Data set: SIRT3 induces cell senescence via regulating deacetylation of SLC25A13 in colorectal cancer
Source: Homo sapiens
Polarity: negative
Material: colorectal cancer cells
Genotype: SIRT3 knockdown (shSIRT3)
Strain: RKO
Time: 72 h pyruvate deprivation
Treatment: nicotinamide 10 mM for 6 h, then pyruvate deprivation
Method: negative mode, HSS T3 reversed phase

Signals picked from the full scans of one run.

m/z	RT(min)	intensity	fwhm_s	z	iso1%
132.866	1.84	6.3e5	26	-	-
187.071	1.84	5.8e5	14	-	-
413.022	1.84	4.6e5	13	-	-
297.952	1.84	3.8e5	7	-	-
215.008	1.84	3.3e5	12	-	-
408.005	1.84	2.9e5	14	-	-
175.023	1.84	2.6e5	13	-	-
373.028	1.84	2.4e5	12	-	-
341.038	1.84	2.1e5	17	-	-
258.950	1.84	2.0e5	7	-	-
125.034	1.84	1.6e5	20	-	-
463.955	1.84	1.5e5	13	-	-
281.053	1.86	1.1e6	18	1	12
422.952	1.86	8.8e5	11	-	-
652.092	1.86	6.8e5	13	-	-
360.051	1.86	6.6e5	20	-	-
647.062	1.86	6.5e5	13	-	-
421.944	1.86	5.1e5	11	-	-
442.986	1.86	2.9e5	17	-	-
567.096	1.86	2.9e5	13	-	-
357.033	1.86	1.7e5	13	-	-
193.814	1.86	1.7e5	6	-	-
199.803	1.87	1.4e6	10	-	-
146.044	1.87	1.0e6	8	-	-
205.838	1.87	6.2e5	16	-	-
134.863	1.87	3.4e5	15	-	-
201.801	1.87	3.2e5	10	-	-
209.832	1.87	2.7e5	11	-	-
417.952	1.87	2.4e5	25	-	-
289.067	1.87	2.2e5	24	-	-
424.952	1.87	2.1e5	8	-	-
390.869	1.87	1.7e5	32	-	-
412.997	1.87	1.7e5	11	-	-
414.921	1.87	1.6e5	9	-	-
669.044	1.87	1.5e5	7	-	-
291.082	1.89	1.5e6	12	1	13
245.077	1.89	1.4e6	12	1	14
146.026	1.89	1.1e6	16	-	-
207.835	1.89	7.2e5	15	-	-
412.923	1.89	3.3e5	15	-	-
301.020	1.89	2.3e5	15	-	-
683.021	1.89	2.2e5	11	-	-
136.861	1.89	2.2e5	21	-	-
684.028	1.89	2.2e5	12	-	-
141.029	1.89	2.1e5	35	-	-
124.893	1.89	2.0e5	10	-	-
467.949	1.89	1.5e5	11	-	-
257.818	1.89	1.5e5	8	-	-
291.957	1.89	1.5e5	8	-	-
187.859	1.91	1.6e6	20	-	-
189.856	1.91	1.2e6	18	-	-
214.879	1.91	2.5e5	14	-	-
214.014	1.91	2.1e5	11	-	-
224.826	1.91	1.8e5	7	-	-
653.095	1.91	1.6e5	10	-	-
143.863	1.91	1.5e5	15	-	-
524.937	1.92	2.3e5	24	-	-
292.870	1.92	1.6e5	12	-	-
288.876	1.94	4.9e5	12	-	-
311.048	1.94	3.8e5	18	-	-
136.908	1.94	2.3e5	15	-	-
147.028	1.96	1.4e6	21	-	-
387.984	1.96	2.3e5	10	-	-
388.991	1.96	2.0e5	13	-	-
306.057	1.97	1.6e6	21	-	-
90.026	1.97	1.2e6	15	-	-
153.029	1.97	6.9e5	19	-	-
174.039	1.97	2.7e5	19	-	-
103.918	1.99	8.2e5	41	-	-
364.034	1.99	4.3e5	21	-	-
249.054	1.99	2.5e5	16	-	-
204.086	1.99	2.1e5	31	-	-
426.945	1.99	1.8e5	6	-	-
85.028	1.99	1.6e5	29	-	-
967.072	1.99	1.5e5	13	-	-
142.049	2.01	9.5e5	162	-	-
426.021	2.01	8.7e5	40	1	15
330.053	2.01	4.5e5	14	-	-
166.049	2.01	4.1e5	18	-	-
431.947	2.01	1.7e5	11	-	-
129.017	2.02	9.7e5	98	-	-
447.003	2.02	9.1e5	13	1	22
613.137	2.02	6.8e5	7	1	25
363.991	2.02	6.8e5	18	-	-
391.053	2.02	6.4e5	20	-	-
483.033	2.02	4.3e5	13	-	-
430.940	2.02	3.3e5	15	-	-
422.990	2.02	2.8e5	15	-	-
248.921	2.02	2.7e5	32	-	-
396.973	2.02	2.5e5	15	-	-
143.044	2.02	2.4e5	13	-	-
432.937	2.02	2.3e5	17	-	-
362.999	2.02	2.1e5	9	-	-
390.027	2.02	1.8e5	15	-	-
355.994	2.02	1.7e5	11	-	-
228.050	2.02	1.5e5	10	-	-
492.068	2.02	1.5e5	11	-	-
309.075	2.04	8.5e5	16	-	-
306.090	2.04	7.4e5	14	-	-
96.836	2.04	5.1e5	12	-	-
